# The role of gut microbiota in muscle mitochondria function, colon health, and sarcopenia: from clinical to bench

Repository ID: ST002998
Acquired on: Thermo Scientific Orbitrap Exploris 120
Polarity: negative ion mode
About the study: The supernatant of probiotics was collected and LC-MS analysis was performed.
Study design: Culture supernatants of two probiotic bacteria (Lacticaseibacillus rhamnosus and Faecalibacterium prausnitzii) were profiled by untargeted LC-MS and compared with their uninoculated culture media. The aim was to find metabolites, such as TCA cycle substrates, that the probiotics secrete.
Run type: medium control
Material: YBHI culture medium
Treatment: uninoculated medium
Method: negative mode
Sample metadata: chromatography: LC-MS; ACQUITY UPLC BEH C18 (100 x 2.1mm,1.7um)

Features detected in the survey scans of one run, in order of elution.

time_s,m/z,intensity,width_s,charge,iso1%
200,462.2,1.9e5,5,-,-
200,352.1,1.6e5,8,-,-
200,272.0,1.5e5,5,-,-
201,455.2,1.7e6,3,-,-
201,445.2,1.4e6,4,-,-
201,642.3,1.0e6,5,-,-
201,191.0,9.1e5,5,-,-
201,188.1,8.4e5,13,-,-
201,308.1,6.6e5,3,-,-
201,736.4,5.9e5,4,-,-
201,347.1,5.8e5,6,-,-
201,424.2,5.5e5,3,-,-
201,511.2,4.4e5,5,1,33
201,303.2,4.4e5,7,-,-
201,827.4,4.0e5,3,-,-
201,186.1,4.0e5,5,-,-
201,214.1,3.9e5,4,-,-
201,857.4,3.5e5,3,-,-
201,762.4,3.3e5,5,-,-
201,436.2,3.3e5,11,-,-
201,220.1,3.0e5,4,-,-
201,506.2,2.7e5,3,-,-
201,449.2,2.5e5,5,-,-
201,269.1,2.3e5,4,-,-
201,232.1,2.3e5,9,-,-
201,530.3,1.9e5,10,-,-
201,1082.6,1.5e5,3,-,-
202,128.0,2.7e6,3,-,-
202,230.1,2.6e6,3,-,-
202,586.3,2.3e6,3,1,28
202,406.2,2.2e6,3,-,-
202,385.2,1.7e6,3,1,22
202,431.2,1.2e6,3,-,-
202,624.3,7.4e5,3,-,-
202,259.1,7.1e5,8,-,-
202,709.4,6.9e5,3,-,-
202,485.2,6.3e5,3,-,-
202,541.3,6.0e5,2,-,-
202,362.1,5.9e5,3,-,-
202,709.9,5.9e5,3,-,-
